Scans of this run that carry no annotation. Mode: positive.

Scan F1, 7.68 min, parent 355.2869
- SMALL (≤ 25 %): 93.0626,97.0964,110.0868,111.0443,111.1169,116.1000,149.1288,174.1113,191.1779,227.1260,227.1737,252.0994,252.1959,265.2055,265.2527,271.2477,273.1305,273.2673,290.2908,291.2966,301.2948,305.3078,309.3215,312.2389,313.2913,319.2231,319.3032,331.2864,333.3051,337.3242,353.2812,353.2999,353.3302,353.3781
- LARGE (> 25 %): 353.2500,355.2892

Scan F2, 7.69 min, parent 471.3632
- SMALL (≤ 25 %): 95.0846,119.0735,123.1151,124.0719,144.0718,163.0769,175.0761,175.1345,178.0905,225.0874,267.0909,269.2219,284.2240,293.2447,297.2377,327.2515,371.1764,429.2620,450.3257,456.3141,469.3150
- LARGE (> 25 %): 121.0969,132.1045,169.1211,193.0929,201.1478,232.0506,235.1743,385.2310,425.3488,426.3216,438.3340,439.3360,453.3240,469.3515,471.3679

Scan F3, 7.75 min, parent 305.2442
- SMALL (≤ 25 %): 145.0700,203.0490,224.0261,301.2030
- LARGE (> 25 %): 305.2400

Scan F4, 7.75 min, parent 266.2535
- SMALL (≤ 25 %): 95.0714,95.0935,167.1512,167.1643,180.0904,183.1474,224.0204,247.2059,248.2274
- LARGE (> 25 %): 121.0998,124.1047,135.1219,153.1025,247.2398

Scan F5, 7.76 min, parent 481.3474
- SMALL (≤ 25 %): 97.0863,97.1037,101.0247,109.0847,125.0961,143.1036,149.0542,165.0905,167.1075,170.1210,171.0972,187.1331,195.0980,199.1349,205.1864,211.0994,227.1310,228.1304,261.1174,271.1719,285.2592,289.2642,321.2541,353.2724,357.2525,367.1638,419.2337,442.2870,445.3072,464.3337,478.3708,479.2596,479.3208,479.3838
- LARGE (> 25 %): 189.1078,481.3463

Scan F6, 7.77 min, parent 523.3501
- SMALL (≤ 25 %): 95.0467,97.0977,107.0499,125.1022,133.1111,141.0731,149.0219,149.1340,151.0715,168.1422,189.1169,192.1272,193.1146,203.1768,211.0675,211.0870,227.1317,227.1642,228.0929,251.1254,269.2021,277.2372,279.1850,283.0211,309.2831,310.1732,337.2360,381.2758,420.2373,451.2474,507.3664,507.4039,520.3536,521.2626,521.3574
- LARGE (> 25 %): 523.3578

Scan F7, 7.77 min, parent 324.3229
- SMALL (≤ 25 %): 81.0760,88.0998,109.0953,111.0761,114.0937,115.0737,121.1007,127.1336,135.1025,143.1094,152.1586,163.1407,164.1611,171.1273,177.1545,181.1587,183.2161,185.1547,199.1633,213.1920,223.2071,243.1980,247.2345,248.2513,249.2570,254.2234,265.2163,266.2478,284.2690,284.3089,285.2902,307.2852,313.9220
- LARGE (> 25 %): 265.2515,283.2568,324.3202

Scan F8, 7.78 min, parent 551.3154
- SMALL (≤ 25 %): 107.1396,109.0701,133.0736,151.0835,161.1180,173.0789,195.1280,211.0935,225.2017,227.1355,228.1369,255.1574,265.1032,269.1749,276.1750,305.1943,321.1611,321.2792,353.2582,356.1955,365.1318,378.2349,422.1647,447.3168,449.0738,449.2544,451.2567,452.2621,471.6807,477.2450,495.2499,496.2039,549.2921,549.3520,549.3785
- LARGE (> 25 %): 551.3149

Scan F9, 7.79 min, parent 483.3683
- SMALL (≤ 25 %): 85.0217,93.0694,97.0640,97.1006,125.0896,155.1100,163.0733,165.0951,165.1347,171.1116,173.1035,189.1071,191.0987,191.1656,199.0924,199.1265,201.1034,207.0904,208.1101,212.1278,226.1097,227.1284,265.2557,295.2794,308.1751,311.2453,425.3484,445.2603,463.3846,465.3361,467.3800,481.2492,481.2680,481.3538,481.4156
- LARGE (> 25 %): 483.3677

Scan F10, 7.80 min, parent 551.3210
- SMALL (≤ 25 %): 133.0984,153.0957,167.1203,191.0708,194.0798,195.1314,207.0990,239.0853,257.1504,259.1669,263.1689,264.1544,265.1305,265.2712,293.2010,295.1662,295.2168,297.2265,313.2410,327.2397,340.3124,347.1143,367.3913,427.1991,449.1102,449.2579,451.2631,477.2489,495.1917,495.2443,531.4356,535.4404,535.4674,549.2983
- LARGE (> 25 %): 549.3735,551.3141

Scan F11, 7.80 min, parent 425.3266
- SMALL (≤ 25 %): 86.0341,100.0849,113.0605,135.1045,143.0550,152.9963,153.0939,174.1473,175.1057,180.9547,187.0805,205.2129,213.1476,281.1996,290.2383,293.1103,338.2789,377.3167,407.3599
- LARGE (> 25 %): 95.0437,105.0694,129.0903,134.1053,143.0706,180.9880,191.1704,237.0379,257.2134,311.1185,337.2711,391.3316,409.3495,423.2913,423.3247,423.3514,425.3243

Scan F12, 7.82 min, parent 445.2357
- SMALL (≤ 25 %): 97.0991,163.1609,165.1037,166.0824,167.0659,191.0911,192.1020,199.1277,211.1555,213.2065,215.1032,219.1241,229.1489,231.1368,233.2255,234.0360,243.1151,245.1275,277.0289,314.2491,327.1557,334.1127,340.2865,371.1580,389.1758,403.3574,407.3941,409.3590,411.3360,425.3343,427.3594,429.3470,443.2813
- LARGE (> 25 %): 303.2275,443.3389,445.2336

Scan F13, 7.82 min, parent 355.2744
- SMALL (≤ 25 %): 95.0722,95.0871,99.9019,115.8411,137.1286,139.1042,143.1042,157.1247,172.0931,177.1669,181.1603,183.0415,197.8136,197.8411,199.1664,227.1557,230.1488,243.2380,251.2421,252.2353,253.2964,267.2388,275.2738,279.1225,317.3234,327.2022,331.3097,332.3011,332.3482,333.2871,333.3101,335.3173,337.3011,353.3600
- LARGE (> 25 %): 331.2796,355.2787

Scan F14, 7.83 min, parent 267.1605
- LARGE (> 25 %): 175.1462,189.1143,221.2017,233.1839,249.1482,251.2139

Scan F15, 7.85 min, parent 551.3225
- SMALL (≤ 25 %): 121.0992,171.0620,175.1437,190.1310,200.0878,233.0672,233.1964,252.2021,252.2382,270.1774,278.1502,293.1119,293.1841,293.2088,311.2277,327.2501,335.2368,376.3259,379.3399,380.3073,393.2570,439.3451,447.3835,451.2629,466.4425,477.2707,493.3921,495.2312,508.4288,534.4349,536.4703,548.2162,548.3582,549.2662
- LARGE (> 25 %): 549.3733,551.3167

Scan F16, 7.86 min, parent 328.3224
- LARGE (> 25 %): 97.1032,111.0876,125.0883,135.1245,163.0639,165.1181,254.2827,262.1940,265.2866,273.1750,275.2755

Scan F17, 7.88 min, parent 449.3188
- SMALL (≤ 25 %): 109.0697,157.0920,163.1146,167.0609,167.1092,168.0947,177.0999,179.1114,187.1444,210.2602,227.1533,249.1931,275.2004,283.1800,283.2473,285.2528,303.1682,304.2537,309.1941,353.3326,387.3133,390.1433,403.2209,403.3395,432.3549,433.3103,444.4544,446.1920,447.2278,447.2662,447.3058,447.4151,447.7944
- LARGE (> 25 %): 449.3187

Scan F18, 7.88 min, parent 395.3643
- SMALL (≤ 25 %): 93.0643,97.0999,105.0682,109.1100,112.0471,131.0572,131.0861,142.0925,147.1061,151.1416,155.1701,159.0726,159.1189,161.1300,173.1270,183.0975,183.1279,199.1365,201.1694,213.1725,215.1833,229.1868,238.1326,255.2099,255.2368,263.2216,265.1300,270.1002,273.2659,285.2444,297.2623,313.2921,378.3592,393.2869,393.3531
- LARGE (> 25 %): 395.3679

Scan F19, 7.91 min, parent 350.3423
- SMALL (≤ 25 %): 88.1131,95.0864,97.0808,123.0593,147.1110,168.1681,198.1870,221.1131,240.2183,263.2212,306.0328,308.2760,315.2951,333.2949,348.2927
- LARGE (> 25 %): 350.3403

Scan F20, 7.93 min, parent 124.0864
- SMALL (≤ 25 %): 123.0448,123.0653,123.0956
- LARGE (> 25 %): 124.0896

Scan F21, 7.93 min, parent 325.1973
- SMALL (≤ 25 %): 82.9224,109.0954,119.0777,125.0876,213.0014,228.2513,249.2435,265.2518,269.1288,275.1994,293.2137,323.2160,323.2957
- LARGE (> 25 %): 325.2007

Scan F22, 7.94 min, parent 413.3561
- LARGE (> 25 %): 93.0738,97.0623,111.1120,139.0375,143.0706,147.1177,149.1371,157.1028,158.1055,162.1272,171.1083,175.1020,213.1638,215.1821,236.2368,241.1873,253.2355,256.2733,275.2711,276.2315,287.2032,327.2511,337.3028,343.2999,357.2368,360.2328,379.3892,385.3418,393.3468,395.2924,395.3407,395.3695,396.3726,411.2614,411.2957,411.3599

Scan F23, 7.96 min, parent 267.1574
- SMALL (≤ 25 %): 93.0700,209.1149,233.1893
- LARGE (> 25 %): 265.2448,267.1541

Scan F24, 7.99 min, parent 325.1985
- SMALL (≤ 25 %): 81.0707,85.0614,90.9861,93.0752,115.0831,141.1554,143.1360,149.1197,156.9866,199.1048,235.2126,257.2093,283.2633,305.2502,307.2256,323.1105,323.2318,323.2998
- LARGE (> 25 %): 325.2001

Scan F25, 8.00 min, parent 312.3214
- SMALL (≤ 25 %): 95.0781,105.0325,120.0815,149.0464,169.1039,183.1346,237.8640,256.2612,257.2375,257.2542,275.2747,277.2222,293.2059,295.1912,295.2383,296.2281,298.9243
- LARGE (> 25 %): 310.3114,312.3206

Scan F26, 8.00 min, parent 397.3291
- SMALL (≤ 25 %): 95.0875,97.0928,97.1043,111.1167,114.0965,131.0876,139.1423,159.1201,171.1189,173.1336,185.1277,211.1684,237.1312,241.2052,242.2233,255.1701,266.2458,267.2711,276.2566,339.3098,379.2612,380.2870,392.8903,395.1070,395.2029,395.3125,395.3419,395.3697
- LARGE (> 25 %): 109.0944,397.3291

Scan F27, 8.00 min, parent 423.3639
- LARGE (> 25 %): 135.1123,141.0688,161.1240,169.1097,177.1698,180.9367,180.9881,189.1403,195.1598,197.1263,204.0039,213.1678,214.1665,219.1747,221.1910,226.1355,229.1902,237.0531,245.2183,246.2316,255.1334,269.2090,293.1125,309.2507,335.2602,335.2969,349.3297,350.1875,365.1312,367.1813,403.3272,405.3375,407.3905,421.2016,421.3277,421.3656

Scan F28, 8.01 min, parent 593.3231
- SMALL (≤ 25 %): 97.0992,105.0663,111.0811,118.0932,119.0609,141.1224,145.1017,163.1122,165.1315,171.1234,176.1557,184.0376,187.1236,204.1485,242.2383,279.2310,280.2472,293.1986,295.2313,297.2337,299.1516,305.1768,321.1822,411.3594,422.3513,463.1896,537.2510,537.2815,538.1950,539.2747,550.3260,575.4358,590.4333,591.4265,591.4755
- LARGE (> 25 %): 593.3309

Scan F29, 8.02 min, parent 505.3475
- SMALL (≤ 25 %): 91.0554,160.0695,167.1003,172.1262,173.1219,191.0546,205.0860,213.1514,235.2016,239.0134,244.1966,261.1114,268.1542,288.2124,295.2347,298.2740,305.1326,315.1428,319.1807,321.2711,342.2957,355.2594,361.2654,362.2740,375.1217,390.1570,405.2574,433.2651,449.2919,463.3113,468.3960,491.3687,502.3388,503.3141,503.3404
- LARGE (> 25 %): 505.3481

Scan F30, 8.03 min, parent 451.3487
- SMALL (≤ 25 %): 98.0159,121.0448,159.1166,173.1259,176.1126,177.1538,189.1757,191.1758,201.1326,201.1660,203.1488,204.1822,214.1340,223.1263,235.1669,241.1904,243.1130,243.1599,244.1958,247.1659,247.2446,249.0622,249.1700,261.1888,261.2234,269.2190,277.1324,283.1802,283.2527,303.1983,391.3371,399.3502,431.2842
- LARGE (> 25 %): 202.1566,449.3175,451.3500

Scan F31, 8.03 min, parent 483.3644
- LARGE (> 25 %): 78.0972,82.0736,95.0516,101.0559,113.1231,125.0924,142.0682,149.0926,163.1009,167.1016,168.1119,171.0917,183.0309,183.1402,191.1089,200.2011,209.1178,218.1368,227.1323,229.1380,230.1396,239.0513,266.2505,279.1642,295.2276,295.2554,303.2380,322.2271,350.2954,422.3144,439.3105,448.3477,463.3785,465.3259,465.3588,466.3665

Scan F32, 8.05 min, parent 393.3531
- SMALL (≤ 25 %): 83.0890,109.0977,119.0873,125.1333,127.1516,132.0910,147.1214,149.1275,151.1437,157.0788,159.1183,178.1629,182.1060,199.1348,201.1781,202.1630,207.2095,211.1495,215.1655,241.1879,255.2178,269.2384,271.2482,273.2616,275.2583,283.2411,309.2590,337.1092,349.3271,357.2224,375.3249
- LARGE (> 25 %): 121.0975,145.0984,157.1003,161.1344,393.3491

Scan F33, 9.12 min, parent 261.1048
- LARGE (> 25 %): 124.6480,128.0609

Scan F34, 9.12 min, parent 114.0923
- SMALL (≤ 25 %): 114.1944,114.5321
- LARGE (> 25 %): 114.0923

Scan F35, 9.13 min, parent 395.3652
- SMALL (≤ 25 %): 393.3483
- LARGE (> 25 %): 93.0685,125.1371,133.0983,145.0734,147.1223,159.1003,171.1080,175.1275,200.1127,221.1308,241.1665,254.2096,285.2606,297.1527,299.2494,325.2788,337.2764,377.3134,393.3034

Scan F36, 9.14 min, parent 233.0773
- SMALL (≤ 25 %): 148.1529,207.1029
- LARGE (> 25 %): 233.0770

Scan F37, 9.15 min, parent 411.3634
- SMALL (≤ 25 %): 148.1112,161.0918,161.1413,163.0781,169.1341,177.1626,191.2211,192.1049,203.1747,207.2034,217.1953,221.2178,257.2301,259.0435,271.1970,273.2620,297.8356,319.3328,339.2355,353.2703,355.2721,395.3094,409.1829,409.2766,409.3292,409.3764
- LARGE (> 25 %): 411.3612

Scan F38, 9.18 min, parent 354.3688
- LARGE (> 25 %): 97.1019,183.2148,229.1313,279.2306,287.0802,299.1698,352.2213,352.3088

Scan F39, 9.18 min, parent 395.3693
- LARGE (> 25 %): 85.1009,95.0813,111.1162,121.0640,122.1062,123.0929,133.0847,133.1012,138.1377,143.0847,145.0851,145.1464,147.1274,151.1409,159.1171,164.1509,167.1350,174.1222,187.1356,199.1432,213.1711,227.1304,227.1921,255.1628,261.2644,283.2422,297.2525,300.2199,322.3434,329.3180,337.1088,354.2881,354.3499,354.3786,393.2428,393.3216

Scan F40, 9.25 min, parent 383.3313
- SMALL (≤ 25 %): 97.1061,98.1103,158.0983,172.1199,187.8695,215.1812,219.2117,265.2737,265.8263,338.3444,381.1200,381.3498,381.3773
- LARGE (> 25 %): 383.3272

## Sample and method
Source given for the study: environmental samples
MS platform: maXis
Material: soil swab near human cadaver
Treatment: cadaver decomposition
Setting: semi-arid steppe facility
Method: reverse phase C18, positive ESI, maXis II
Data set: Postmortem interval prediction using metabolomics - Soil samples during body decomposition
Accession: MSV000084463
